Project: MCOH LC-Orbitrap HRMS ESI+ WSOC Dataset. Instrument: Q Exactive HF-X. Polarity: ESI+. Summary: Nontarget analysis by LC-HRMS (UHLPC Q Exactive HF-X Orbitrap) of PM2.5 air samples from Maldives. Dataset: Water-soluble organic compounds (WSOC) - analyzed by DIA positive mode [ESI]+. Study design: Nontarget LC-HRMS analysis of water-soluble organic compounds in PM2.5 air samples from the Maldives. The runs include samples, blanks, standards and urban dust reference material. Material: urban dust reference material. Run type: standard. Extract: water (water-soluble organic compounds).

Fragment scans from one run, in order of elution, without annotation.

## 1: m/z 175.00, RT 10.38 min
[51.0233,0.56]; [53.0389,0.45]; [63.0231,0.42]; [65.0387,0.76]; [67.0544,0.37]; [77.0409,0.52]; [79.0590,0.56]; [81.0772,0.49]; [89.0446,0.57]; [91.0594,1.00]; [93.0741,0.41]; [95.0534,0.52]; [103.0566,0.33]; [105.0460,0.31]; [105.0711,0.75]; [107.0867,0.42]; [114.0662,0.41]; [115.0542,0.62]; [119.0856,0.44]; [125.0961,0.28]; [128.0620,0.28]; [129.0699,0.41]; [130.0651,0.37]; [132.0808,0.40]; [133.0648,0.37]; [147.0917,0.28]; [148.1121,0.32]; [160.0757,0.36]

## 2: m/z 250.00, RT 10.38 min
[51.0233,0.36]; [53.0389,0.36]; [59.0494,1.00]; [59.0606,0.51]; [65.0387,0.47]; [67.0544,0.16]; [77.0409,0.61]; [79.0590,0.32]; [89.0446,0.24]; [91.0594,0.67]; [94.0694,0.57]; [95.0535,0.42]; [103.0566,0.18]; [103.0777,0.58]; [105.0460,0.30]; [105.0711,0.21]; [115.0543,0.59]; [119.0604,0.79]; [128.0621,0.31]; [147.1016,0.19]; [150.0465,0.69]; [161.0597,0.20]; [195.0918,0.30]; [207.0442,0.72]; [207.0553,0.16]; [212.1182,0.36]; [225.0546,0.44]; [234.1276,0.19]

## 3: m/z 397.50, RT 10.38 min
[53.0389,0.05]; [55.0182,0.05]; [55.0546,0.08]; [59.0607,1.00]; [65.0388,0.05]; [67.0544,0.09]; [77.0410,0.05]; [79.0591,0.13]; [81.0773,0.07]; [83.0567,0.04]; [89.0658,0.05]; [91.0595,0.21]; [93.0742,0.06]; [94.0695,0.03]; [95.0535,0.07]; [95.0899,0.04]; [103.0567,0.07]; [105.0712,0.09]; [107.0868,0.03]; [115.0544,0.12]; [117.0700,0.04]; [128.0621,0.07]; [129.0701,0.05]; [130.0653,0.03]; [133.0858,0.04]; [141.0701,0.04]; [152.0623,0.04]; [165.0702,0.05]

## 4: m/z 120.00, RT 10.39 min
[50.0155,0.36]; [51.0233,0.41]; [53.0025,0.21]; [53.0389,0.50]; [55.0182,0.20]; [55.0545,0.77]; [60.0446,0.60]; [63.0231,0.18]; [65.0387,0.46]; [67.0543,0.47]; [69.0700,0.92]; [77.0409,0.14]; [79.0590,0.75]; [80.0543,0.19]; [81.0772,0.42]; [91.0594,1.00]; [92.0547,0.46]; [93.0741,0.24]; [94.0694,0.31]; [95.0534,0.47]; [95.0898,0.18]; [96.0487,0.37]; [103.0566,0.57]; [105.0460,0.34]; [105.0711,0.59]; [109.0522,0.83]; [110.0600,0.31]; [115.0542,0.15]

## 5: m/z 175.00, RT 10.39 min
[51.0233,0.60]; [53.0389,0.46]; [55.0545,0.27]; [63.0231,0.43]; [65.0387,0.80]; [67.0543,0.41]; [77.0409,0.53]; [79.0590,0.54]; [81.0772,0.50]; [89.0446,0.55]; [91.0594,1.00]; [93.0741,0.39]; [95.0534,0.47]; [103.0565,0.30]; [105.0459,0.32]; [105.0711,0.76]; [107.0867,0.41]; [114.0662,0.32]; [115.0542,0.65]; [119.0855,0.40]; [128.0620,0.28]; [129.0698,0.40]; [130.0651,0.34]; [132.0807,0.36]; [133.0647,0.36]; [147.0917,0.30]; [148.1120,0.28]; [160.0756,0.37]

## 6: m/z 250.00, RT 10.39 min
[51.0233,0.45]; [53.0389,0.45]; [59.0494,0.92]; [59.0606,0.57]; [65.0387,0.59]; [67.0543,0.20]; [77.0409,0.79]; [79.0590,0.41]; [81.0773,0.19]; [89.0446,0.28]; [89.0658,0.24]; [91.0594,0.76]; [94.0694,0.72]; [95.0534,0.55]; [103.0565,0.21]; [103.0777,0.51]; [105.0460,0.37]; [105.0711,0.22]; [115.0543,0.70]; [119.0604,1.00]; [128.0620,0.40]; [130.0651,0.19]; [150.0465,0.69]; [161.0597,0.26]; [195.0918,0.33]; [207.0442,0.72]; [212.1182,0.50]; [225.0546,0.39]

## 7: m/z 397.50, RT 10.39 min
[53.0389,0.06]; [55.0182,0.05]; [55.0546,0.08]; [59.0606,1.00]; [65.0387,0.06]; [67.0544,0.09]; [77.0409,0.06]; [79.0591,0.14]; [81.0773,0.08]; [83.0567,0.05]; [89.0658,0.12]; [91.0594,0.22]; [93.0742,0.06]; [95.0535,0.07]; [95.0899,0.04]; [103.0566,0.07]; [105.0712,0.09]; [115.0543,0.11]; [117.0699,0.05]; [119.0856,0.04]; [128.0621,0.08]; [129.0700,0.05]; [130.0652,0.04]; [133.0859,0.13]; [141.0701,0.04]; [152.0622,0.04]; [165.0701,0.05]; [177.1122,0.06]

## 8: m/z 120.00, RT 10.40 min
[50.0155,0.35]; [51.0233,0.41]; [53.0025,0.20]; [53.0389,0.40]; [55.0181,0.21]; [55.0545,0.73]; [60.0446,0.66]; [63.0231,0.19]; [65.0387,0.49]; [67.0543,0.48]; [69.0699,0.99]; [77.0409,0.16]; [79.0590,0.71]; [80.0543,0.20]; [81.0646,0.13]; [81.0772,0.37]; [91.0594,1.00]; [92.0547,0.39]; [93.0741,0.22]; [94.0694,0.31]; [95.0534,0.44]; [95.0898,0.18]; [96.0487,0.37]; [103.0565,0.52]; [105.0459,0.32]; [105.0711,0.55]; [109.0522,0.82]; [110.0600,0.34]

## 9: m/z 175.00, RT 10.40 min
[51.0233,0.55]; [53.0389,0.40]; [55.0545,0.24]; [63.0231,0.42]; [65.0387,0.78]; [67.0544,0.36]; [77.0409,0.47]; [79.0590,0.50]; [81.0772,0.50]; [89.0446,0.55]; [91.0594,1.00]; [93.0741,0.38]; [95.0534,0.43]; [103.0566,0.31]; [105.0460,0.29]; [105.0711,0.73]; [107.0868,0.40]; [115.0543,0.62]; [117.0573,0.27]; [119.0856,0.35]; [128.0621,0.26]; [129.0699,0.37]; [130.0652,0.36]; [132.0807,0.32]; [133.0648,0.36]; [147.0918,0.29]; [148.1121,0.26]; [160.0757,0.38]

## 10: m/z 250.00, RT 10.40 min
[51.0233,0.44]; [53.0389,0.43]; [59.0494,0.64]; [59.0606,0.47]; [65.0387,0.58]; [67.0544,0.19]; [73.0648,0.41]; [77.0409,0.72]; [79.0590,0.38]; [89.0446,0.28]; [89.0658,0.50]; [91.0594,0.80]; [94.0694,0.72]; [95.0534,0.51]; [103.0566,0.23]; [103.0777,0.37]; [105.0460,0.37]; [105.0711,0.22]; [115.0542,0.71]; [117.0910,0.33]; [119.0604,1.00]; [128.0620,0.37]; [150.0465,0.54]; [161.0596,0.20]; [195.0918,0.35]; [207.0441,0.53]; [212.1182,0.49]; [225.0546,0.32]

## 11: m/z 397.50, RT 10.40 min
[53.0389,0.05]; [55.0182,0.05]; [55.0546,0.08]; [59.0607,1.00]; [65.0388,0.05]; [67.0544,0.09]; [77.0410,0.07]; [79.0591,0.13]; [81.0773,0.07]; [83.0567,0.04]; [89.0658,0.34]; [91.0595,0.22]; [93.0742,0.06]; [95.0535,0.06]; [95.0899,0.04]; [103.0566,0.06]; [105.0712,0.09]; [115.0543,0.12]; [117.0700,0.04]; [119.0856,0.04]; [128.0621,0.08]; [129.0700,0.05]; [133.0860,0.43]; [141.0702,0.04]; [152.0622,0.04]; [165.0702,0.06]; [177.1122,0.23]; [221.1387,0.04]

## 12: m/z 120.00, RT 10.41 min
[50.0155,0.32]; [51.0233,0.37]; [53.0025,0.16]; [53.0389,0.40]; [55.0181,0.17]; [55.0545,0.69]; [60.0446,0.60]; [63.0231,0.17]; [65.0387,0.47]; [67.0543,0.51]; [69.0700,0.86]; [77.0409,0.15]; [79.0590,0.64]; [80.0543,0.18]; [81.0646,0.13]; [81.0772,0.37]; [91.0594,1.00]; [92.0547,0.33]; [93.0741,0.21]; [94.0694,0.30]; [95.0534,0.38]; [95.0898,0.16]; [96.0487,0.38]; [103.0565,0.40]; [105.0459,0.28]; [105.0711,0.47]; [109.0522,0.71]; [110.0600,0.29]
